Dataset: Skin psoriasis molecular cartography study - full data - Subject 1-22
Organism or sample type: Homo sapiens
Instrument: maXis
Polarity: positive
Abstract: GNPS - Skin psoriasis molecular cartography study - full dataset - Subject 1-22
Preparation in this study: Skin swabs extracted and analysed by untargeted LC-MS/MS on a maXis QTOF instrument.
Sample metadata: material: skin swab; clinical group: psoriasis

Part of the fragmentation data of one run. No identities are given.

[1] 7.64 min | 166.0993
#1 149.0853;20
#2 166.0967;100

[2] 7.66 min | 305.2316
#1 244.0984;100
#2 269.1773;61

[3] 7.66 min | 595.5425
#1 177.1121;20
#2 189.0984;20
#3 285.2548;14
#4 377.2415;20
#5 385.2567;24
#6 579.5094;19
#7 592.4171;20
#8 593.3240;12
#9 593.7137;16
#10 595.5478;100

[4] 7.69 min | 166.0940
#1 97.1009;14
#2 124.0853;100
#3 148.0879;17
#4 151.0060;13

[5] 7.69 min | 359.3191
#1 113.1314;17
#2 123.1184;16
#3 267.2720;100
#4 268.2735;32
#5 285.2789;21
#6 305.1429;14
#7 334.2985;18
#8 341.3029;100
#9 342.3111;33
#10 343.3130;23

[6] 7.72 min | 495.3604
#1 137.0990;21
#2 166.0838;18
#3 184.0999;19
#4 185.9634;18
#5 190.0934;20
#6 249.1811;18
#7 347.3315;18
#8 359.1614;25
#9 493.3808;17
#10 495.3642;100

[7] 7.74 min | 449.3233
#1 109.1008;21
#2 115.0791;20
#3 141.1360;18
#4 217.1908;18
#5 273.2264;15
#6 338.2732;14
#7 346.2973;24
#8 415.2354;15
#9 447.3917;14
#10 449.3278;100

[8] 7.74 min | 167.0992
#1 84.0496;88
#2 125.0961;42
#3 126.0714;73
#4 167.1021;100

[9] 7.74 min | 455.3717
#1 93.0646;16
#2 125.0918;18
#3 149.1325;14
#4 191.0700;17
#5 223.0889;14
#6 297.2171;16
#7 306.0383;14
#8 398.2321;23
#9 453.3287;14
#10 455.3772;100

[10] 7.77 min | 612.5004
#1 130.0616;17
#2 133.0902;27
#3 173.1297;17
#4 281.0955;18
#5 371.2295;17
#6 425.3416;22
#7 427.3593;43
#8 595.4813;53
#9 596.4780;21
#10 612.4979;100

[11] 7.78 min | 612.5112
#1 133.0829;22
#2 165.1733;20
#3 174.1274;20
#4 177.1138;26
#5 357.3354;26
#6 427.3585;21
#7 595.4818;41
#8 596.4705;29
#9 609.4628;20
#10 612.5123;100

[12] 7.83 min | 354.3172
#1 95.0183;9
#2 99.0601;6
#3 111.1154;5
#4 131.0879;8
#5 313.2966;30
#6 331.3018;100
#7 332.3065;22
#8 333.3041;6
#9 349.3118;7
#10 354.3186;70

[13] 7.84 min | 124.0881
#1 123.0920;5
#2 124.0373;14
#3 124.0877;100

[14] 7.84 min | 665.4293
#1 97.0685;6
#2 121.0081;9
#3 173.0061;6
#4 183.1070;6
#5 480.3307;6
#6 491.3287;7
#7 505.3469;10
#8 643.5980;7
#9 663.4037;16
#10 665.4241;100

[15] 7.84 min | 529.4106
#1 96.0862;12
#2 125.0621;13
#3 141.1302;10
#4 149.0966;9
#5 163.0932;13
#6 173.1356;11
#7 179.0727;11
#8 291.1656;9
#9 385.2376;10
#10 529.4056;100

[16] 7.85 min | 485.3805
#1 95.0855;3
#2 99.0780;5
#3 152.0775;3
#4 171.0975;3
#5 215.1275;4
#6 223.1475;4
#7 341.3354;3
#8 451.3451;3
#9 483.3854;5
#10 485.3867;100

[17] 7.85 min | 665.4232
#1 213.1092;11
#2 275.0828;10
#3 409.1934;15
#4 477.3166;16
#5 484.3680;14
#6 505.3574;10
#7 523.3228;11
#8 663.3602;11
#9 663.4260;25
#10 665.4232;100

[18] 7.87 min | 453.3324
#1 97.1083;84
#2 99.0761;65
#3 109.0738;100
#4 225.1608;66
#5 270.1104;96
#6 349.3458;47

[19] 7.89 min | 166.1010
#1 97.0763;7
#2 107.0086;5
#3 124.0828;12
#4 125.0716;7
#5 125.0892;5
#6 166.0980;100

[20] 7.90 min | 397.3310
#1 137.0963;9
#2 175.0250;6
#3 189.0133;10
#4 281.8429;9
#5 321.2619;8
#6 329.1753;15
#7 335.1970;7
#8 377.9417;6
#9 395.2922;6
#10 397.3279;100

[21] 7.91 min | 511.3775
#1 175.1452;62
#2 177.1617;54
#3 187.1462;93
#4 189.1635;100
#5 201.1622;81
#6 203.1781;71
#7 217.1967;45
#8 227.1799;53
#9 261.1861;48
#10 451.3578;81

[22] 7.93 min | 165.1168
#1 124.0872;100

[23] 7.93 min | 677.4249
#1 199.1587;10
#2 223.0602;12
#3 303.1529;11
#4 305.1323;10
#5 484.3692;10
#6 503.3330;14
#7 633.5104;10
#8 675.4102;17
#9 675.4770;20
#10 677.4278;100

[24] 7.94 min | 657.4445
#1 213.1138;70
#2 227.1270;92
#3 228.1305;23
#4 383.2095;56
#5 384.2101;27
#6 401.2155;100
#7 402.2213;25
#8 469.3567;27
#9 483.3657;63
#10 639.4404;24

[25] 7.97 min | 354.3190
#1 95.0151;5
#2 97.1016;6
#3 117.0748;4
#4 131.0874;9
#5 147.0840;9
#6 313.2896;16
#7 331.3012;100
#8 332.3046;30
#9 349.3043;8
#10 354.3169;89

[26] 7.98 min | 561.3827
#1 87.0430;13
#2 153.0478;10
#3 249.1086;16
#4 250.1097;11
#5 314.2818;9
#6 349.0666;11
#7 399.3164;9
#8 405.3152;10
#9 445.2844;9
#10 561.3781;100

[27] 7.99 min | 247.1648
#1 124.0853;100
#2 125.0866;23
#3 206.1388;16
#4 247.1669;46

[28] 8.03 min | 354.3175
#1 95.0137;6
#2 101.0413;7
#3 111.0605;7
#4 127.1022;6
#5 251.2759;6
#6 313.2924;18
#7 331.3030;97
#8 332.3204;10
#9 349.3214;11
#10 354.3180;100

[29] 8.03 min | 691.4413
#1 193.1132;5
#2 209.0777;13
#3 406.2257;6
#4 433.1878;7
#5 436.2058;5
#6 477.2265;5
#7 483.3744;6
#8 689.4186;6
#9 689.4791;5
#10 691.4359;100

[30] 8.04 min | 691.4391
#1 171.0988;7
#2 189.1153;7
#3 209.0733;14
#4 355.1792;7
#5 415.2665;10
#6 503.3228;10
#7 505.3491;9
#8 653.4638;11
#9 689.4456;10
#10 691.4379;100

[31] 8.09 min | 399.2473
#1 125.0272;56
#2 127.0748;66
#3 160.1276;91
#4 227.0835;79
#5 229.1034;63
#6 259.1010;55
#7 279.1328;64
#8 325.1474;92
#9 383.3343;66
#10 397.3471;100

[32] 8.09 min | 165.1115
#1 124.0883;41
#2 126.7173;16
#3 148.0880;66
#4 165.1121;100

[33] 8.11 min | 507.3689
#1 138.0305;20
#2 169.0337;25
#3 177.1132;36
#4 225.1066;18
#5 236.1243;16
#6 449.3268;16
#7 451.3317;15
#8 471.3675;13
#9 481.2892;17
#10 507.3655;100

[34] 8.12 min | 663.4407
#1 117.0910;9
#2 209.0817;13
#3 225.1140;10
#4 257.2359;8
#5 295.1125;8
#6 426.3490;7
#7 541.3894;7
#8 661.3732;7
#9 661.4681;17
#10 663.4385;100

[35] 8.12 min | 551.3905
#1 133.0799;12
#2 173.1593;12
#3 177.1138;25
#4 265.1079;15
#5 271.1145;12
#6 296.1960;12
#7 369.2739;12
#8 549.3719;22
#9 549.3993;15
#10 551.3906;100

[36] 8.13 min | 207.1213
#1 165.1084;40
#2 166.1155;10
#3 190.0894;9
#4 207.1242;100

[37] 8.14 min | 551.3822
#1 99.0833;26
#2 123.0418;28
#3 173.1507;100
#4 175.1405;26
#5 209.1252;39
#6 247.1887;30
#7 337.2612;33
#8 347.2796;26
#9 542.9088;25
#10 549.4106;41

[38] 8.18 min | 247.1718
#1 124.0877;100
#2 125.0853;55
#3 189.1079;27
#4 206.1005;25

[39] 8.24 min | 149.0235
#1 121.0288;11
#2 149.0216;100

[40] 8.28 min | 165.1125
#1 80.9478;17
#2 120.0828;22
#3 122.0180;16
#4 123.0620;23
#5 124.0879;50
#6 148.0887;31
#7 165.1124;100

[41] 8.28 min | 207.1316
#1 124.0892;21
#2 148.0860;28
#3 149.9092;14
#4 165.1126;100
#5 166.0982;69
#6 179.0963;31
#7 191.0619;18

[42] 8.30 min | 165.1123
#1 106.0640;14
#2 124.0880;56
#3 125.0699;40
#4 147.1030;27
#5 165.1092;100

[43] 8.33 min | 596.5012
#1 89.0620;100
#2 107.0457;56
#3 117.0529;58
#4 117.0914;56
#5 133.0870;83
#6 199.1417;69
#7 337.2473;55
#8 579.4939;64
#9 580.4814;72
#10 581.4850;55

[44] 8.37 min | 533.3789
#1 158.9855;7
#2 257.2198;9
#3 262.2645;8
#4 280.2690;13
#5 284.1707;9
#6 342.7770;7
#7 383.3071;9
#8 498.3925;7
#9 531.2511;8
#10 533.3817;100

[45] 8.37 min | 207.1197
#1 91.0506;11
#2 125.0766;15
#3 148.0874;23
#4 164.0852;10
#5 165.1129;59
#6 166.0954;28
#7 166.1166;25
#8 195.2234;9
#9 207.1233;100

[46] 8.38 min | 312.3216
#1 103.0466;81
#2 148.0920;15
#3 169.0228;93
#4 169.0447;94
#5 177.1122;49
#6 251.0920;61
#7 270.1723;100

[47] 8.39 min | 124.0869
#1 123.0937;10
#2 124.0354;6
#3 124.0865;100

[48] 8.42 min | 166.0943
#1 124.0891;12
#2 125.0725;2
#3 148.0837;2
#4 149.0233;1
#5 166.0975;100

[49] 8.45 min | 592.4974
#1 115.0737;69
#2 115.1104;38
#3 117.0929;57
#4 143.1068;35
#5 173.1552;80
#6 175.1341;100
#7 180.9238;37
#8 183.1027;47
#9 335.1823;40
#10 590.3950;36

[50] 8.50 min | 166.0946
#1 107.0568;2
#2 124.0872;16
#3 125.0720;2
#4 166.0985;100

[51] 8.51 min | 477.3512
#1 171.0112;17
#2 199.0065;25
#3 223.1652;17
#4 223.2117;21
#5 233.0175;16
#6 345.1902;25
#7 364.1864;16
#8 452.4493;21
#9 475.2137;19
#10 477.3521;100

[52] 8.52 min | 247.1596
#1 124.0872;100
#2 125.0896;18
#3 133.9568;17
#4 146.0652;24
#5 151.1499;24
#6 162.0641;16
#7 164.0809;26
#8 201.1686;14
#9 206.1477;17
#10 229.1127;20

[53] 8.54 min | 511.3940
#1 134.0736;12
#2 174.1248;13
#3 193.1263;12
#4 211.1438;15
#5 250.2507;12
#6 295.1080;12
#7 325.8216;13
#8 395.2566;10
#9 423.1983;18
#10 511.3941;100

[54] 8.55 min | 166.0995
#1 84.0348;2
#2 107.0599;2
#3 110.0685;3
#4 124.0851;23
#5 125.0685;2
#6 151.0055;2
#7 166.0964;100

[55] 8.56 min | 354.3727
#1 126.0307;17
#2 151.0134;22
#3 169.0626;18
#4 175.1347;14
#5 190.8986;14
#6 230.1403;19
#7 231.1530;15
#8 284.2949;32
#9 312.2202;14
#10 354.3724;100

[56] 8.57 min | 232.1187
#1 105.0043;74
#2 118.0547;100
#3 130.0271;86
#4 147.0161;70
#5 150.0643;51
#6 173.0370;93
#7 184.8911;76
#8 191.0922;57
#9 192.1110;51
#10 216.0357;53

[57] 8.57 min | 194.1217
#1 134.0979;100

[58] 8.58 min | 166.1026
#1 120.0792;12
#2 124.0852;100
#3 125.0835;13
#4 148.0876;9

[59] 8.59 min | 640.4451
#1 115.1101;42
#2 117.0928;17
#3 173.1524;47
#4 209.0897;17
#5 233.1732;16
#6 243.1764;15
#7 289.2456;18
#8 411.3581;25
#9 452.7170;16
#10 640.4409;100

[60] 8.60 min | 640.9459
#1 87.0446;23
#2 115.1120;27
#3 173.1534;57
#4 214.1528;14
#5 231.2008;14
#6 232.1979;14
#7 289.2363;17
#8 411.3651;22
#9 638.4514;16
#10 640.9484;100

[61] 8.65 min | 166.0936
#1 82.0264;36
#2 84.0476;14
#3 85.0392;38
#4 97.0817;45
#5 124.0860;100
#6 124.9291;21
#7 149.0719;52

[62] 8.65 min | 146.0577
#1 85.0354;8
#2 103.0516;27
#3 104.0449;100
#4 121.9641;87
#5 122.9721;13
#6 123.9651;28
#7 130.0248;25
#8 131.9648;21
#9 132.9683;17
#10 146.0611;15

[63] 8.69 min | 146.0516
#1 103.0463;11
#2 104.0445;100
#3 121.9650;60
#4 123.9631;55
#5 129.0298;9
#6 130.0230;11
#7 131.9617;19
#8 133.9594;14

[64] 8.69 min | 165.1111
#1 123.8972;4
#2 124.0869;69
#3 125.0855;7
#4 165.1127;100

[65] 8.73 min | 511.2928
#1 99.0791;20
#2 121.0956;20
#3 122.1026;20
#4 142.9380;100
#5 144.9480;18
#6 179.1055;19
#7 216.9245;27
#8 363.7931;20
#9 396.2239;20
#10 509.2515;28

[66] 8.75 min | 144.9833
#1 85.0358;8
#2 86.0333;6
#3 102.0671;6
#4 103.0497;11
#5 104.0449;28
#6 121.9647;50
#7 123.9636;9
#8 129.0303;28
#9 131.9651;51
#10 144.9810;100

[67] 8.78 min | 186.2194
#1 185.0944;17
#2 185.8921;13
#3 186.1007;15
#4 186.2217;100

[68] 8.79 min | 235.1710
#1 86.0967;100
#2 191.0122;18
#3 193.1119;25

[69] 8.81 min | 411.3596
#1 94.0616;9
#2 169.0278;8
#3 239.2273;6
#4 303.1532;7
#5 306.8075;6
#6 316.1232;8
#7 349.2209;10
#8 379.2453;7
#9 398.4792;6
#10 411.3606;100

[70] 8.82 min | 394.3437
#1 91.0522;18
#2 99.0442;18
#3 123.1187;22
#4 189.1555;13
#5 201.1582;12
#6 215.1846;20
#7 322.2517;12
#8 323.2668;12
#9 336.2164;15
#10 394.3453;100

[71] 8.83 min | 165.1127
#1 124.0872;80
#2 125.0899;6
#3 142.9606;10
#4 165.1105;100

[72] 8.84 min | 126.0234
#1 124.0892;100

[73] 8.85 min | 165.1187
#1 107.0598;16
#2 120.0821;9
#3 124.0850;100
#4 125.0696;14
#5 148.0874;11

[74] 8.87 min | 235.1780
#1 86.0952;100
#2 96.0546;78
#3 174.0865;97
#4 189.1077;82

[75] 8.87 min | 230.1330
#1 173.0280;85
#2 190.1011;79
#3 191.1022;100
#4 200.9657;96

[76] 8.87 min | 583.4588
#1 150.0263;24
#2 163.0740;22
#3 191.1155;25
#4 192.1064;31
#5 240.8918;19
#6 279.2773;22
#7 535.6713;19
#8 536.5255;22
#9 567.4617;34
#10 583.4662;100

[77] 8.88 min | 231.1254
#1 129.0294;16
#2 150.0673;17
#3 188.1057;18
#4 231.1258;100

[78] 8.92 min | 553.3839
#1 215.0139;24
#2 241.1543;26
#3 243.0842;20
#4 277.2870;24
#5 313.1741;36
#6 517.4689;15
#7 533.4028;18
#8 551.2792;20
#9 551.4020;12
#10 553.3912;100

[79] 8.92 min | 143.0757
#1 85.0432;15
#2 101.0707;27
#3 131.9609;6
#4 143.0780;100

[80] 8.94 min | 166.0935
#1 124.0872;16
#2 148.0777;2
#3 166.0973;100

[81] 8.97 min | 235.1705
#1 106.0074;100
#2 177.1297;64
#3 188.1152;61
#4 191.0749;21
#5 191.0961;28
#6 205.1389;63

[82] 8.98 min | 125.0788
#1 83.0603;100

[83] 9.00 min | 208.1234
#1 104.0425;12
#2 124.0841;16
#3 148.0840;8
#4 150.0630;14
#5 150.0763;19
#6 151.0623;16
#7 165.1114;100
#8 166.1085;20
#9 168.0782;11
#10 208.1230;17

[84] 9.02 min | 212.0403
#1 151.0170;52
#2 152.0069;98
#3 152.9992;10
#4 153.1027;39
#5 172.0145;38
#6 179.0956;39
#7 212.0388;100

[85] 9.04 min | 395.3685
#1 109.1026;20
#2 145.0992;34
#3 159.1151;41
#4 196.0816;17
#5 207.1085;20
#6 228.1229;16
#7 241.2072;19
#8 251.1312;24
#9 393.2375;29
#10 395.3644;100

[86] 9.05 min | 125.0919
#1 124.0395;1
#2 124.0871;100
#3 125.0273;1
#4 125.0868;17
#5 125.1120;1

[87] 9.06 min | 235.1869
#1 86.0968;100
#2 164.0749;74
#3 174.1132;41
#4 177.0594;52
#5 193.1184;52
#6 219.0915;40

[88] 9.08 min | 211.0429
#1 82.0289;20
#2 95.0872;24
#3 152.0053;100
#4 152.0801;8
#5 168.0734;54
#6 194.0183;5
#7 195.0174;44
#8 211.0430;44

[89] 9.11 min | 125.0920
#1 108.0800;100

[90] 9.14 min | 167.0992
#1 109.0744;53
#2 124.0904;100
#3 125.0712;52
#4 150.0638;94
#5 151.0093;69
#6 152.0031;51

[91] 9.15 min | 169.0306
#1 109.0006;8
#2 150.0675;32
#3 151.0060;30
#4 151.1087;25
#5 152.0022;64
#6 153.0067;12
#7 169.0321;100

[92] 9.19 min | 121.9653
#1 121.0768;28
#2 121.1112;25
#3 121.9650;100
#4 122.0943;70

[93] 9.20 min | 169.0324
#1 126.0871;11
#2 127.0497;10
#3 151.0096;29
#4 152.0100;25
#5 153.0091;14
#6 169.0332;100

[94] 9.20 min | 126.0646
#1 125.0852;100
#2 126.0247;5
#3 126.0672;52
#4 126.0901;4

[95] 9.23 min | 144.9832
#1 84.0581;8
#2 85.0372;14
#3 103.0526;9
#4 103.9523;4
#5 104.0454;42
#6 121.9657;100
#7 122.9680;11
#8 129.0277;8
#9 144.9812;74

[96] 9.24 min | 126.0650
#1 124.0851;13
#2 126.0652;100

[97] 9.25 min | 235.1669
#1 86.0951;66
#2 87.0993;100
#3 191.9026;73

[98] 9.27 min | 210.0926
#1 150.0636;22
#2 151.0979;22
#3 152.0051;22
#4 167.1033;17
#5 168.0751;100
#6 195.0120;13
#7 210.0923;14

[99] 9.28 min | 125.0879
#1 93.8565;5
#2 125.0853;100

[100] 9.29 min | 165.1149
#1 124.0892;49
#2 149.0765;8
#3 165.1120;100
